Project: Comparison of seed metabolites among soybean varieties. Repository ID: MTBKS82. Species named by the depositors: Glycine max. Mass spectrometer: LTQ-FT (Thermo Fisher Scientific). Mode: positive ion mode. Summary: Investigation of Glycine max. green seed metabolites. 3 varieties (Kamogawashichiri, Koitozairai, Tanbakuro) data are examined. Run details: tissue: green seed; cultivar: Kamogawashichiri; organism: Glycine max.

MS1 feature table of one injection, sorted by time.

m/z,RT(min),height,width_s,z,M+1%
755.567,41.96,3.1e3,121,-,-
590.330,41.96,1.9e3,22,-,-
304.640,41.96,1.4e3,48,-,-
744.430,41.96,1.4e3,35,-,-
1118.550,41.96,1.3e3,66,-,-
743.455,41.96,1.1e3,18,-,-
573.282,41.96,8.3e2,27,-,-
573.303,42.00,7.0e3,20,1,33
555.293,42.00,5.8e3,20,-,-
709.393,42.00,2.7e3,25,-,-
377.041,42.00,1.9e3,43,-,-
786.491,42.00,1.2e3,21,-,-
573.317,42.00,9.1e2,40,-,-
378.016,42.04,2.4e3,50,-,-
703.510,42.04,2.3e3,137,-,-
817.514,42.04,1.7e3,115,-,-
249.206,42.04,1.1e3,44,-,-
1101.828,42.04,1.1e3,79,-,-
380.013,42.04,8.4e2,25,-,-
727.403,42.08,1.6e3,25,-,-
712.499,42.08,1.1e3,95,-,-
304.640,42.12,1.3e3,14,-,-
1102.580,42.12,1.2e3,157,-,-
559.342,42.12,8.9e2,24,-,-
686.520,42.16,2.7e3,52,1,42
1147.758,42.16,1.7e3,21,-,-
1104.707,42.16,1.6e3,32,-,-
610.260,42.16,1.5e3,34,-,-
1142.659,42.16,1.2e3,78,-,-
260.672,42.16,1.1e3,14,-,-
260.175,42.16,1.0e3,21,-,-
377.032,42.16,9.0e2,85,-,-
260.160,42.16,8.9e2,16,-,-
1124.597,42.16,8.7e2,105,-,-
520.303,42.19,7.8e3,24,1,16
520.313,42.19,6.8e3,24,1,20
520.359,42.19,6.1e3,24,-,-
260.166,42.19,4.3e3,14,2,47
520.368,42.19,4.0e3,24,1,35
521.363,42.19,3.9e3,24,-,-
520.378,42.19,1.9e3,26,-,-
685.499,42.19,1.2e3,66,-,-
480.308,42.19,1.2e3,14,-,-
609.242,42.19,1.1e3,94,-,-
376.052,42.19,1.1e3,71,-,-
1102.831,42.19,1.0e3,30,-,-
1133.653,42.19,9.8e2,57,-,-
1124.556,42.19,9.6e2,46,-,-
1205.819,42.23,1.9e3,14,-,-
756.572,42.23,1.6e3,24,-,-
260.158,42.23,1.2e3,14,-,-
1132.830,42.23,9.7e2,19,-,-
260.168,42.27,3.1e3,24,-,-
260.170,42.27,2.2e3,14,-,-
260.172,42.27,1.8e3,16,-,-
382.029,42.27,1.3e3,50,-,-
1226.795,42.27,1.1e3,12,-,-
520.286,42.27,9.7e2,31,-,-
810.878,42.27,9.5e2,19,-,-
304.639,42.35,1.4e3,66,-,-
1102.641,42.35,9.8e2,19,-,-
433.235,42.39,2.4e3,25,-,-
708.468,42.39,2.0e3,132,-,-
378.045,42.39,1.3e3,19,-,-
609.229,42.43,1.2e3,129,-,-
376.019,42.47,2.1e3,17,-,-
551.352,42.47,2.1e3,102,-,-
1119.778,42.47,1.9e3,59,-,-
1124.739,42.47,1.3e3,32,-,-
1123.821,42.47,1.2e3,38,-,-
378.045,42.47,1.2e3,17,-,-
380.026,42.47,9.5e2,50,-,-
687.495,42.51,2.4e3,37,-,-
1101.787,42.51,2.2e3,171,-,-
1139.700,42.51,2.0e3,130,-,-
810.962,42.51,1.3e3,137,-,-
1123.785,42.51,1.2e3,18,-,-
235.186,42.51,1.0e3,25,-,-
1124.555,42.56,1.1e3,34,-,-
743.544,42.65,1.6e3,27,-,-
611.288,42.65,1.4e3,73,-,-
295.225,42.65,1.2e3,16,-,-
685.514,42.65,1.2e3,37,-,-
1494.618,42.69,1.5e3,23,-,-
626.279,42.74,1.2e3,41,-,-
1133.835,42.78,1.1e3,135,-,-
1133.641,42.78,8.9e2,21,-,-
743.510,42.78,8.8e2,54,-,-
1123.766,42.83,1.0e3,36,-,-
540.612,42.87,3.7e3,49,-,-
1101.642,42.87,1.5e3,39,1,69
380.042,42.87,1.5e3,54,-,-
188.017,42.87,1.3e3,118,-,-
685.500,42.87,1.2e3,95,-,-
1119.859,42.87,1.1e3,48,-,-
559.340,42.87,1.0e3,24,-,-
1133.665,42.87,9.3e2,54,-,-
745.503,42.92,2.6e3,143,-,-
520.348,42.92,1.1e3,11,-,-
609.266,42.96,1.9e3,233,-,-
